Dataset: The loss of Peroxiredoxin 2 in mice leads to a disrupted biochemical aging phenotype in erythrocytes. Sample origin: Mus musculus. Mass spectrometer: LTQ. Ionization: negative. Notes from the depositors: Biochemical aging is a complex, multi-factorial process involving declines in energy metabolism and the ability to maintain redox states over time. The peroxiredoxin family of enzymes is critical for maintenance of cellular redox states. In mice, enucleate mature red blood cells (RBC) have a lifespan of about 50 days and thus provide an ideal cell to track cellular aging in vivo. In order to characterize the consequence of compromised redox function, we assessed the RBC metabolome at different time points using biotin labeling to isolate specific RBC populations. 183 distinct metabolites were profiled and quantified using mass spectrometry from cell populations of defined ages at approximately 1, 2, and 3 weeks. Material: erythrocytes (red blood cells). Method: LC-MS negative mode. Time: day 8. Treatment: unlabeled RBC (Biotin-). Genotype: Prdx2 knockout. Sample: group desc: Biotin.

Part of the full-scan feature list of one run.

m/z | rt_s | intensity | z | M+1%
648.1 | 280 | 9.5e2 | - | -
266.4 | 280 | 6.7e3 | - | -
264.4 | 280 | 2.8e3 | - | -
514.7 | 280 | 1.8e3 | - | -
462.3 | 280 | 1.5e3 | - | -
407.6 | 280 | 1.4e3 | - | -
475.0 | 280 | 1.3e3 | - | -
428.3 | 280 | 1.1e3 | - | -
492.8 | 280 | 1.1e3 | - | -
402.0 | 280 | 1.0e3 | - | -
396.5 | 281 | 2.0e3 | 1 | 28
355.1 | 281 | 1.8e3 | - | -
372.6 | 281 | 1.5e3 | - | -
478.0 | 281 | 1.2e3 | - | -
450.2 | 281 | 1.2e3 | - | -
417.4 | 281 | 1.9e3 | - | -
442.3 | 281 | 1.8e3 | - | -
415.3 | 281 | 1.5e3 | - | -
304.5 | 281 | 1.4e3 | - | -
527.2 | 281 | 1.3e3 | - | -
670.8 | 281 | 1.2e3 | - | -
434.6 | 281 | 1.1e3 | - | -
420.7 | 281 | 1.0e3 | - | -
288.9 | 282 | 7.6e3 | 1 | 27
429.6 | 282 | 1.9e3 | - | -
273.2 | 282 | 1.7e3 | - | -
233.2 | 282 | 1.6e3 | - | -
326.8 | 282 | 1.4e3 | - | -
363.8 | 282 | 1.4e3 | - | -
497.8 | 282 | 9.9e2 | - | -
342.6 | 282 | 9.6e2 | - | -
418.4 | 282 | 5.7e3 | - | -
194.3 | 282 | 2.7e3 | - | -
502.8 | 282 | 1.3e3 | - | -
362.9 | 282 | 1.2e3 | - | -
419.7 | 282 | 1.1e3 | - | -
456.7 | 282 | 1.1e3 | - | -
406.8 | 282 | 1.1e3 | - | -
487.1 | 282 | 1.1e3 | - | -
685.3 | 282 | 1.1e3 | - | -
386.2 | 282 | 9.5e2 | - | -
483.4 | 282 | 9.5e2 | - | -
409.0 | 282 | 9.4e2 | - | -
524.1 | 282 | 1.3e4 | 1 | 32
364.1 | 282 | 1.5e3 | - | -
583.3 | 282 | 1.4e3 | - | -
394.5 | 282 | 1.3e3 | - | -
601.2 | 282 | 1.1e3 | - | -
441.6 | 282 | 1.0e3 | - | -
367.3 | 282 | 1.0e3 | - | -
436.8 | 283 | 4.5e3 | 1 | 22
435.7 | 283 | 1.9e3 | - | -
414.1 | 283 | 1.2e3 | - | -
627.5 | 283 | 1.0e3 | - | -
798.2 | 283 | 9.7e2 | - | -
542.5 | 283 | 2.4e3 | 1 | 44
371.2 | 283 | 1.3e3 | - | -
505.4 | 283 | 1.2e3 | - | -
584.7 | 283 | 1.1e3 | - | -
669.9 | 283 | 1.1e3 | - | -
372.2 | 283 | 1.0e3 | - | -
356.9 | 284 | 4.1e3 | 1 | 27
449.0 | 284 | 1.6e3 | - | -
381.6 | 284 | 1.4e3 | - | -
455.4 | 284 | 1.2e3 | - | -
692.3 | 284 | 1.0e3 | - | -
534.6 | 284 | 9.9e2 | - | -
344.4 | 284 | 9.4e2 | - | -
584.3 | 284 | 9.3e2 | - | -
372.8 | 284 | 1.9e3 | - | -
392.1 | 284 | 1.3e3 | - | -
302.3 | 284 | 1.2e3 | - | -
547.5 | 284 | 1.1e3 | - | -
455.7 | 284 | 1.1e3 | - | -
591.7 | 285 | 2.5e3 | - | -
370.6 | 285 | 2.0e3 | - | -
454.3 | 285 | 1.4e3 | - | -
354.8 | 285 | 1.4e3 | - | -
462.6 | 285 | 1.3e3 | - | -
288.3 | 285 | 1.2e3 | - | -
474.6 | 285 | 1.1e3 | - | -
440.5 | 285 | 4.6e3 | - | -
350.4 | 285 | 2.1e3 | - | -
407.9 | 285 | 2.1e3 | - | -
502.3 | 285 | 1.8e3 | - | -
458.7 | 285 | 1.5e3 | - | -
272.4 | 285 | 1.4e3 | - | -
365.5 | 285 | 1.3e3 | - | -
551.1 | 285 | 1.1e3 | - | -
384.3 | 285 | 9.8e2 | - | -
501.1 | 285 | 9.5e2 | - | -
689.0 | 285 | 9.4e2 | 1 | 66
442.8 | 286 | 2.0e3 | - | -
511.7 | 286 | 1.5e3 | - | -
398.5 | 286 | 1.3e3 | - | -
388.8 | 286 | 1.2e3 | - | -
470.5 | 286 | 1.2e3 | - | -
423.5 | 286 | 1.1e3 | - | -
556.5 | 286 | 1.0e3 | - | -
493.2 | 286 | 9.3e2 | - | -
